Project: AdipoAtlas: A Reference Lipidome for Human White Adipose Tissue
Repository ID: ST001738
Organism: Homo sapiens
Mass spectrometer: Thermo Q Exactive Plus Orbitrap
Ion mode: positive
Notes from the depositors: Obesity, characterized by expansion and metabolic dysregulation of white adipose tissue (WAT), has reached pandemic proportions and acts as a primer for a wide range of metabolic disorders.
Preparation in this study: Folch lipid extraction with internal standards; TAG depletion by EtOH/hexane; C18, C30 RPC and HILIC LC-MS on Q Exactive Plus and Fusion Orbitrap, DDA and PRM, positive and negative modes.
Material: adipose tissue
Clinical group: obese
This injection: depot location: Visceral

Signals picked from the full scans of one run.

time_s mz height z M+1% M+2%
461 413.311 1.0e6 2 55 -
461 691.574 3.1e5 - - -
461 737.640 1.6e6 - - -
461 677.559 1.1e6 1 47 14
461 831.694 1.0e6 1 47 -
461 779.602 7.4e5 1 40 -
461 823.666 6.1e5 1 65 -
461 399.296 5.5e5 1 17 -
461 228.069 4.7e5 - - -
461 795.634 4.2e5 1 37 -
461 398.288 3.9e5 2 48 -
461 433.824 3.8e5 2 63 -
461 825.624 3.3e5 1 64 -
461 776.602 2.8e5 1 65 -
461 425.836 2.5e5 - - -
461 447.840 2.1e5 - - -
462 388.800 9.3e5 2 36 -
462 829.715 5.6e5 1 65 -
462 797.593 2.8e5 - - -
462 419.808 2.6e5 2 67 -
462 744.609 2.6e5 - - -
462 442.811 2.5e5 2 66 -
462 397.787 2.4e5 - - -
462 158.012 1.3e6 - - -
462 214.097 2.0e5 - - -
463 782.621 8.3e5 - - -
463 399.797 3.0e5 2 32 -
463 183.061 3.0e5 - - -
463 838.685 4.7e5 - - -
464 743.605 4.7e5 - - -
464 214.095 4.3e5 - - -
464 588.717 3.3e5 - - -
464 427.829 2.7e5 - - -
465 159.970 1.7e6 - - -
465 198.989 3.0e5 - - -
465 562.343 2.2e6 - - -
465 781.619 1.9e6 - - -
465 751.571 9.3e5 1 46 -
465 384.272 4.7e5 2 47 -
465 769.561 3.9e5 1 40 -
465 405.793 3.3e5 2 51 -
465 767.602 3.1e5 1 32 -
465 792.626 2.9e5 2 66 -
465 805.678 2.5e5 - - -
465 787.706 2.3e5 - - -
466 385.280 1.0e6 2 43 -
466 427.327 4.0e5 - - -
466 778.609 2.6e5 2 67 -
466 214.084 4.6e5 - - -
467 158.012 1.3e6 - - -
467 158.972 7.2e5 - - -
467 454.389 3.4e5 - - -
468 715.574 5.3e5 1 52 -
468 214.084 4.7e5 - - -
468 739.571 3.4e5 1 45 -
468 737.065 2.3e5 2 51 -
468 764.593 2.1e5 2 87 -
469 165.051 1.5e6 - - -
469 341.180 5.3e5 1 17 -
469 363.162 5.0e5 1 23 -
469 300.301 4.8e5 1 20 -
469 448.342 3.5e5 - - -
469 185.076 3.4e5 - - -
469 750.579 2.1e5 2 73 -
469 158.012 1.0e6 - - -
469 401.761 4.6e5 - - -
469 379.136 2.3e5 - - -
470 723.538 1.2e6 1 59 -
470 175.891 8.3e5 2 11 -
470 370.256 5.9e5 2 55 -
470 736.563 3.1e5 1 37 -
470 603.058 3.1e5 - - -
470 739.513 2.1e5 - - -
470 723.049 2.0e6 1 12 -
470 392.279 9.2e5 - - -
470 742.534 5.7e5 - - -
470 819.514 3.8e5 - - -
470 802.546 3.7e5 - - -
470 176.142 3.2e5 - - -
470 726.057 2.6e5 - - -
470 1074.834 2.6e5 2 79 -
470 677.389 2.4e5 2 54 -
470 702.964 2.2e5 - - -
470 807.559 2.1e5 - - -
471 1074.332 4.6e5 1 45 -
471 280.263 2.2e5 - - -
471 400.764 1.0e6 2 49 -
471 164.128 6.2e5 - - -
471 721.539 3.7e5 2 104 -
471 402.263 2.4e5 - - -
472 383.789 8.3e5 2 60 -
472 731.533 5.5e5 2 90 -
472 715.059 4.1e5 2 45 -
472 379.243 2.5e5 2 37 -
472 703.542 1.8e6 1 41 -
472 391.777 1.8e6 1 19 -
472 703.524 3.6e5 - - -
473 722.547 1.8e6 1 24 -
473 371.766 1.6e6 1 11 -
473 687.543 4.5e5 1 46 -
473 364.256 3.5e5 2 47 -
473 1073.831 3.1e5 - - -
473 161.967 3.0e5 - - -
473 715.539 3.0e5 2 68 -
473 764.051 2.6e5 - - -
473 703.515 2.4e5 - - -
473 1076.840 2.2e5 2 132 -
473 741.530 1.5e6 - - -
473 428.373 1.5e6 1 24 -
473 711.540 7.8e5 - - -
473 801.542 5.9e5 - - -
473 714.559 4.7e5 - - -
473 573.707 4.1e5 - - -
473 442.228 2.2e5 - - -
474 722.588 3.1e5 - - -
474 555.353 2.7e5 2 50 -
474 214.095 4.9e5 - - -
474 518.317 4.0e5 - - -
475 628.361 2.0e5 - - -
475 636.496 4.3e5 - - -
475 708.531 4.0e5 2 77 -
475 574.042 2.7e5 3 59 -
475 369.773 2.2e5 2 40 -
476 697.525 2.2e6 1 34 8
476 673.527 1.8e6 1 39 -
476 165.051 1.6e6 - - -
476 721.585 6.6e5 - - -
476 203.996 4.6e5 - - -
476 712.544 3.8e5 - - -
476 518.819 2.8e5 - - -
476 428.364 2.1e5 - - -
476 180.978 1.1e6 - - -
476 357.248 6.3e5 2 43 -
476 377.762 5.0e5 2 40 -
476 713.499 3.4e5 1 37 -
476 662.531 2.4e5 1 25 -
477 158.012 1.5e6 - - -
477 214.084 5.1e5 - - -
477 212.074 1.5e6 - - -
477 214.085 5.5e5 - - -
478 159.970 1.7e6 - - -
479 424.342 2.0e6 - - -
479 661.527 6.2e5 - - -
479 837.681 3.8e5 - - -
479 414.357 2.7e5 - - -
479 508.376 1.1e6 1 26 -
480 165.051 1.6e6 - - -
480 425.345 4.7e5 - - -
480 563.346 4.2e5 - - -
481 719.569 1.7e6 1 45 8
481 343.233 1.3e6 2 37 -
481 363.746 8.4e5 2 34 -
481 372.733 3.3e5 2 52 -
481 717.553 3.2e5 1 52 -
481 355.757 2.9e5 2 38 -
481 694.516 2.8e5 2 84 -
481 568.340 2.3e5 1 26 -
481 177.055 5.7e5 - - -
482 685.467 1.0e6 1 34 -
482 647.483 3.0e5 1 31 -
482 666.484 2.1e5 2 113 -
482 562.845 1.2e6 - - -
483 506.360 1.2e6 1 29 5
483 262.981 5.1e5 - - -
483 603.393 2.5e5 - - -
483 544.339 1.6e6 1 30 -
483 180.978 1.3e6 - - -
483 280.954 3.3e5 - - -
483 494.360 2.2e5 1 34 -
484 566.322 2.4e5 1 52 -
484 398.326 1.5e6 1 29 -
484 161.968 3.0e5 - - -
486 280.092 2.7e5 - - -
487 546.354 9.2e5 1 28 6
487 258.110 8.6e5 1 10 -
487 386.326 2.4e5 1 32 -
488 502.327 8.4e5 1 27 -
488 518.301 2.4e5 - - -
488 198.951 2.4e5 - - -
488 528.393 1.4e6 - - -
488 584.858 1.3e6 - - -
488 567.355 6.4e5 1 28 -
488 214.084 4.8e5 - - -
489 284.177 3.2e5 2 24 -
489 370.295 1.3e6 1 24 -
490 159.970 1.9e6 - - -
490 175.985 1.4e6 - - -
490 585.359 5.2e5 - - -
490 676.888 4.7e5 - - -
490 510.355 2.2e5 1 28 -
492 677.389 3.2e5 2 52 -
492 588.383 2.6e5 - - -
493 584.356 2.4e6 - - -
493 165.051 1.9e6 - - -
493 372.311 1.9e6 1 24 -
493 222.005 5.5e5 1 8 -
493 572.371 2.9e5 1 40 -
493 180.978 1.3e6 - - -
493 158.154 6.9e5 - - -
493 550.387 4.8e5 1 24 -
